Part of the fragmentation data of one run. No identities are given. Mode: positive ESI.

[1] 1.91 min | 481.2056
481.2043[340] 319.1516[999] 302.1251[97] 301.1416[23] 277.1299[187]

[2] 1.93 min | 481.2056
481.2035[369] 433.2575[24] 421.6697[22] 334.1076[28] 334.0724[33] 334.0194[56] 319.1516[999] 302.1244[74] 301.1415[21] 277.1297[154]

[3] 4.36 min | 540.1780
511.1277[42] 367.0859[69] 341.1383[25] 331.1542[999] 323.1284[73] 313.1436[320] 312.1319[32] 311.1280[119] 291.1017[35] 287.1281[299] 285.1129[39] 281.1181[24] 279.1019[34] 255.1015[28] 237.0282[28] 219.1019[176] 219.0183[27] 207.1023[20] 199.0757[23] 189.0912[79] 187.0755[20] 175.0758[64] 163.0757[22] 161.0599[63] 151.0756[186] 138.0633[30] 137.0599[201] 85.0291[39]

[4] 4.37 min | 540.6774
531.1528[58] 529.1416[44] 511.1284[107] 417.1239[55] 367.0857[160] 341.1389[61] 332.1577[109] 331.1542[999] 323.1281[199] 313.1434[313] 312.1317[74] 311.1280[306] 291.1020[114] 287.1280[313] 279.1018[104] 251.1068[43] 237.0283[80] 219.1018[240] 219.0180[70] 199.0755[59] 189.0913[90] 187.0757[53] 175.0756[135] 161.0599[148] 151.0755[204] 138.0633[55] 137.0599[434] 85.0291[105]

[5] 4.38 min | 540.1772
529.1393[22] 511.1277[48] 367.0858[61] 341.1387[26] 331.1541[999] 323.1279[69] 313.1434[303] 312.1316[26] 311.1281[122] 291.1015[35] 287.1280[290] 285.1124[45] 281.1176[21] 279.1017[37] 255.1014[26] 237.0286[23] 219.1017[186] 219.0177[24] 207.1020[20] 199.0753[22] 189.0912[69] 175.0757[51] 163.0756[24] 161.0598[49] 151.0755[184] 138.0632[24] 137.0599[191] 85.0291[42]

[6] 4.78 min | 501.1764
321.1123[999] 309.1120[124] 306.0876[94] 294.0875[28] 293.1190[26] 290.0937[73] 289.0860[441] 277.0865[67] 274.0619[30] 261.0909[223] 257.0593[36] 253.1802[25] 235.1695[103] 187.0756[24] 177.1280[36] 137.0598[28]

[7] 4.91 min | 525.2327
525.2267[999] 481.2416[452] 481.1828[39] 463.2272[43] 439.2263[115] 363.1756[35] 361.7062[35] 334.0276[39] 334.0060[27] 333.9673[83] 204.8639[29] 192.0115[26] 179.0277[29] 133.8205[26] 111.8999[28]

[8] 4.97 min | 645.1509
559.1492[999] 367.0862[190] 341.9668[79] 333.9963[109] 333.9626[143] 333.9278[74] 308.8031[70] 287.0588[86] 272.0681[89] 82.9217[103]

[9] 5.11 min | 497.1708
453.1792[278] 429.1799[609] 411.1692[999] 335.1817[206] 334.0003[147] 333.9659[152] 322.9033[77] 309.1379[68] 253.7321[80] 100.0877[80] 82.9188[78]

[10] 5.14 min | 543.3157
543.3172[999] 505.0502[19] 414.9296[18] 383.2072[51] 381.2258[103] 334.0699[17] 333.9901[70] 333.9536[25] 331.0985[19] 322.7054[17] 319.2245[197] 116.8526[20] 82.9208[26] 75.8777[17]

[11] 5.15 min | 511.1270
425.1259[999] 407.1161[159] 349.1977[75] 347.0937[53] 335.0931[79] 323.0936[197] 317.0823[69] 305.0840[107] 281.0831[141] 172.1653[45]

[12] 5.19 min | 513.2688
513.2650[587] 440.2472[32] 427.1413[63] 351.2142[999] 333.9870[108] 333.9475[63] 204.9734[35] 82.9112[38] 54.0201[23]

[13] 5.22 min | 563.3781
466.2746[60] 455.8409[61] 369.2212[56] 357.2970[50] 334.0473[53] 333.9790[173] 331.1559[51] 329.1940[209] 299.1837[68] 283.1521[270] 253.1409[705] 251.1236[62] 223.1307[509] 207.0991[999] 193.1196[114] 177.0884[925]

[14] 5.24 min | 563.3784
544.9872[47] 428.3571[46] 369.2263[58] 334.0641[58] 334.0071[154] 333.9715[61] 332.8204[52] 329.1923[103] 283.1523[243] 253.1410[599] 223.1306[365] 207.0990[999] 193.1201[113] 177.0887[811] 167.0685[59] 131.1066[47] 108.9616[40]

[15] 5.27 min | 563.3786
557.9671[49] 363.1266[41] 334.0215[137] 329.1942[185] 299.1831[47] 283.1517[171] 271.1431[46] 253.1411[626] 223.1304[466] 207.8592[42] 207.0992[845] 193.1192[86] 177.0885[999] 131.1068[55] 82.9312[39] 59.0365[30]

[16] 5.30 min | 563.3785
423.2068[43] 371.3577[42] 329.1920[189] 299.1822[74] 283.1522[275] 262.1390[43] 253.1411[652] 245.1851[38] 223.1304[536] 207.0992[951] 193.1198[97] 182.2193[36] 177.0885[999] 83.0733[37] 75.8786[35] 66.9928[35] 59.0501[34]

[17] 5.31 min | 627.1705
627.1679[999] 583.1781[724] 541.1667[215] 527.2224[70] 523.1565[90] 508.9048[71] 289.0544[89] 245.9071[63] 245.0656[85] 241.8294[65] 226.2571[67] 215.8510[71] 189.9892[67] 75.9180[53]

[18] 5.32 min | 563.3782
369.2258[85] 334.0537[148] 334.0110[122] 329.1924[138] 289.9107[52] 283.1521[226] 253.1408[732] 223.1305[529] 207.0990[999] 193.1196[132] 177.0886[937] 159.0037[43] 136.0683[47] 131.1068[59] 129.0849[48] 65.0901[39] 59.9840[37]

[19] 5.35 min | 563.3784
400.8768[39] 369.2261[56] 334.0781[44] 334.0619[61] 334.0214[108] 329.1931[161] 299.1823[63] 283.1519[215] 253.1405[713] 253.1150[76] 223.1305[502] 207.0992[999] 193.1202[156] 177.0885[946] 131.1069[40] 85.1141[31]

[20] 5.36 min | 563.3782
369.2261[69] 329.1930[203] 303.1667[43] 299.1831[51] 289.9506[41] 283.1521[202] 253.1414[640] 223.1306[565] 207.0990[999] 193.1194[86] 177.0886[921] 75.0446[28] 73.0567[31] 59.8964[28]

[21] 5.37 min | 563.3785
369.2235[50] 334.0495[101] 334.0102[89] 329.1929[177] 299.1828[54] 283.1506[237] 253.1410[830] 223.1303[505] 207.0991[999] 193.1197[128] 177.0885[997] 107.1218[35] 84.9474[34] 82.9147[35] 61.9550[36]

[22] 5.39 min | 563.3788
550.4732[59] 502.9792[45] 421.6803[47] 369.2256[56] 358.4201[40] 334.0120[121] 329.1938[138] 299.1817[62] 283.1517[228] 253.1407[705] 223.1304[605] 207.0993[930] 193.1198[84] 177.0886[999] 80.9428[37] 65.0519[35]

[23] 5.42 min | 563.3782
490.2081[37] 369.2262[64] 329.1917[156] 283.1523[192] 253.1408[778] 243.2631[33] 223.1305[488] 207.0992[999] 193.1196[95] 177.0886[846] 161.9292[31] 122.0826[30]

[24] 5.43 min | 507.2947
507.2938[999] 463.1944[57] 421.6980[21] 334.0382[53] 333.9966[34] 329.2448[19] 327.2303[178] 287.2023[18] 228.0363[16] 203.0521[102] 157.8083[18] 84.1122[15] 82.9291[19]

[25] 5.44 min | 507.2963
507.2915[999] 463.1903[918] 421.1810[143] 329.7147[97] 327.2298[148] 238.8775[107] 136.0176[86]

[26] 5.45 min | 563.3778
436.1734[58] 369.2257[41] 334.0715[40] 334.0577[36] 334.0176[96] 329.1935[143] 299.1824[52] 283.1513[245] 253.1669[40] 253.1408[728] 223.1304[484] 207.0993[999] 205.0594[29] 193.1199[90] 177.0886[887] 131.1070[60] 90.0309[26] 55.0527[25]

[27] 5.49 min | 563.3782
369.2253[80] 334.0898[50] 334.0416[95] 329.1919[141] 299.1833[65] 283.1514[253] 253.1411[732] 223.1304[584] 207.0992[999] 193.1197[110] 182.7812[34] 177.0885[995] 131.1068[36] 116.9085[25] 68.8976[31]

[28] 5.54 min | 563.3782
369.2265[47] 347.7230[27] 334.0412[104] 329.1942[105] 286.7920[27] 283.1516[236] 253.1408[586] 253.1157[50] 223.1305[458] 207.0991[999] 193.1201[149] 177.0885[882] 131.1068[37] 59.0500[24]

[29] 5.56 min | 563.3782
417.3472[29] 369.2254[54] 359.8422[29] 341.1345[31] 334.0399[100] 329.1941[119] 299.1842[74] 283.1518[262] 253.1410[701] 251.1255[36] 237.1514[30] 223.1304[410] 210.0691[33] 207.0992[999] 193.1197[124] 177.0886[866] 131.1076[37] 120.1253[27] 92.9472[23] 59.0501[28]

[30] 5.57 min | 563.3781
548.8585[31] 369.2251[55] 334.0505[104] 329.1938[180] 301.1626[37] 299.1828[62] 283.1510[249] 253.1672[39] 253.1409[768] 223.1304[521] 223.1084[33] 222.0365[29] 207.0990[999] 193.1200[121] 177.0885[972] 159.0151[25] 106.8896[23] 60.0732[23] 59.0499[25]

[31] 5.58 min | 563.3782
427.7175[30] 371.2840[29] 369.2249[61] 329.1936[146] 301.1614[27] 299.1848[34] 283.1516[241] 253.1408[671] 251.1241[35] 236.8041[28] 223.1303[513] 223.1084[34] 207.0991[999] 193.1201[91] 177.0884[980] 144.8705[29] 131.1064[36] 65.8977[27] 63.9046[28]

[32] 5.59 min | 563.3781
528.0414[28] 369.2237[41] 341.2693[28] 334.0536[121] 329.1931[155] 299.1841[40] 283.1511[238] 271.1562[32] 253.1408[747] 223.1304[456] 207.0991[999] 193.1205[85] 177.0885[948] 141.1862[25] 131.1070[27]

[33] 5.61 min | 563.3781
369.2274[40] 357.9260[29] 334.0952[55] 334.0549[72] 329.1931[163] 313.2528[28] 299.1834[48] 283.1512[223] 253.1409[728] 251.1260[48] 223.1305[497] 207.0992[999] 200.0376[30] 193.1204[123] 177.0885[919]

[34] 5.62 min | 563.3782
548.9060[29] 447.7826[39] 369.2252[71] 334.0865[86] 334.0431[51] 329.1932[166] 299.1822[49] 283.1507[210] 253.1411[779] 223.1304[498] 207.0992[999] 193.1195[94] 177.0885[993] 136.1098[28] 131.1067[40] 95.0385[26] 86.9362[26] 85.0761[22] 82.9207[36] 59.0499[29]

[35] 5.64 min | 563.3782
469.1828[27] 369.2240[57] 334.0652[83] 329.1938[149] 299.1811[43] 283.1520[231] 253.1410[647] 223.1303[477] 207.0990[999] 193.1198[106] 177.0885[981] 131.1068[29] 124.0026[21] 88.0355[22] 82.0302[21] 59.0500[23]

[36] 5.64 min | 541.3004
541.2989[999] 421.6589[18] 379.2459[902] 361.2349[413] 343.2250[111] 334.0303[49] 333.9896[21] 221.1514[89] 165.0520[75]

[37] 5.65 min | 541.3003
541.2998[999] 452.8504[39] 379.2454[896] 375.3842[43] 361.2362[241] 334.0861[67] 334.0480[76] 296.8824[38] 221.1510[36] 165.0524[127] 82.9240[34] 74.9096[37] 63.0663[30]

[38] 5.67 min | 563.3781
548.9039[25] 543.0448[24] 421.7117[22] 379.3680[24] 369.2254[65] 334.0781[95] 329.1927[148] 299.1825[45] 283.1520[189] 253.1409[686] 251.1276[22] 223.8176[21] 223.1303[445] 207.0991[999] 193.1200[137] 177.0885[786] 131.1066[27] 59.0499[20]

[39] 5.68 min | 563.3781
548.9854[37] 421.7221[32] 387.0938[26] 369.2242[83] 352.7179[24] 334.0593[93] 329.1936[137] 301.1619[36] 299.1833[38] 283.1516[216] 269.1712[29] 253.1675[37] 253.1409[679] 251.1256[33] 223.1304[593] 207.0992[999] 193.1200[109] 177.0885[918] 131.1073[35] 82.9185[21] 59.0499[30] 55.9697[24]

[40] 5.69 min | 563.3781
369.2231[52] 334.0910[99] 334.0484[50] 329.1934[128] 299.1826[49] 283.1512[244] 261.7755[28] 253.1407[688] 223.1511[42] 223.1304[479] 218.9399[28] 207.0991[999] 193.1204[73] 177.0885[926] 162.1789[26] 131.1075[46] 96.0335[26] 64.0389[23] 59.0500[27] 57.0405[23]

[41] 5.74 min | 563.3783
552.3525[22] 548.9733[27] 369.2238[53] 334.1690[25] 334.0967[83] 334.0600[37] 329.1942[150] 299.1842[41] 283.1520[228] 274.0205[24] 253.1409[619] 223.1302[462] 207.0990[912] 193.1206[104] 177.0885[999] 104.0744[22]

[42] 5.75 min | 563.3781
369.2255[41] 334.0780[84] 329.1941[166] 299.1840[55] 283.1517[280] 271.1773[40] 253.1411[691] 253.1154[47] 223.1308[492] 207.0992[999] 193.1199[98] 177.0886[928] 165.1845[22] 143.0704[29] 131.1062[27] 82.9264[23] 82.8784[20]

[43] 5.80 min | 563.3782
421.7033[33] 369.2275[38] 334.1074[79] 334.0648[37] 329.1938[126] 301.1615[32] 299.1833[27] 283.1518[242] 253.1677[45] 253.1408[732] 223.1306[442] 207.0990[999] 193.1198[125] 177.0885[869] 162.9834[22] 131.1069[21] 82.9176[22]

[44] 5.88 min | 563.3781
553.9587[31] 525.2427[24] 369.2244[57] 334.1494[35] 334.0910[90] 334.0536[44] 329.1917[115] 299.1837[35] 283.1518[259] 253.1409[661] 253.1156[46] 251.1263[29] 223.1305[459] 207.0990[967] 193.1191[123] 177.0885[999] 131.1067[32] 59.0500[50]

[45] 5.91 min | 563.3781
465.7569[31] 435.3956[31] 369.2257[64] 334.1939[28] 334.1138[56] 334.0773[66] 333.8057[35] 329.1930[110] 327.7325[34] 299.1816[47] 283.1512[243] 253.1410[705] 251.1263[46] 223.1304[560] 207.0990[999] 193.1206[138] 177.0885[944] 125.8269[27] 59.0764[28] 59.0501[36]

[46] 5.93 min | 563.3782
421.7676[45] 369.2250[66] 356.9528[29] 334.0997[103] 334.0626[30] 329.1927[117] 299.1825[59] 283.1511[236] 271.1773[34] 253.1410[635] 223.1304[530] 207.0991[999] 199.1572[28] 193.1203[117] 177.0886[867] 143.9815[27] 131.1069[32] 59.0499[24]

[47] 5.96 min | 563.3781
369.2244[77] 334.0788[61] 334.0370[54] 329.1934[90] 299.1813[41] 283.1517[276] 269.1743[31] 253.1409[686] 251.1254[28] 223.1302[527] 207.0991[999] 193.1201[114] 177.0884[948] 131.1069[59] 59.0499[27] 55.0723[24]

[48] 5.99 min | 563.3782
491.3170[33] 404.0336[39] 369.2268[69] 334.1167[116] 329.1942[115] 299.1808[52] 283.1512[219] 257.7848[31] 253.1410[683] 251.1264[37] 223.9093[27] 223.1305[590] 207.0990[999] 193.1203[152] 177.0885[953] 131.1068[41] 82.9336[36] 75.0502[37] 51.0147[21]

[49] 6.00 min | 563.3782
379.1641[34] 369.2255[68] 334.1272[147] 334.0890[37] 329.1929[174] 283.1521[198] 254.1511[44] 253.1410[752] 223.1306[490] 207.0993[977] 193.1201[108] 177.0886[999] 131.1066[40]

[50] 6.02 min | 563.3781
535.0111[36] 474.0605[37] 403.3474[39] 369.2245[53] 334.1262[136] 334.0845[43] 329.1929[121] 283.1514[272] 271.2122[46] 255.2724[32] 253.1411[689] 251.1256[65] 239.2891[43] 223.1305[598] 207.0992[955] 193.1194[112] 177.0885[999] 115.9930[30]

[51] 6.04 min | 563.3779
369.2251[72] 334.1374[128] 329.1937[120] 299.1841[58] 283.1504[167] 253.1641[53] 253.1406[629] 223.1308[449] 207.0991[906] 193.1203[118] 177.0885[999] 92.9637[31]

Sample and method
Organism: Nicotiana tabacum
MS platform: Orbitrap Fusion
Study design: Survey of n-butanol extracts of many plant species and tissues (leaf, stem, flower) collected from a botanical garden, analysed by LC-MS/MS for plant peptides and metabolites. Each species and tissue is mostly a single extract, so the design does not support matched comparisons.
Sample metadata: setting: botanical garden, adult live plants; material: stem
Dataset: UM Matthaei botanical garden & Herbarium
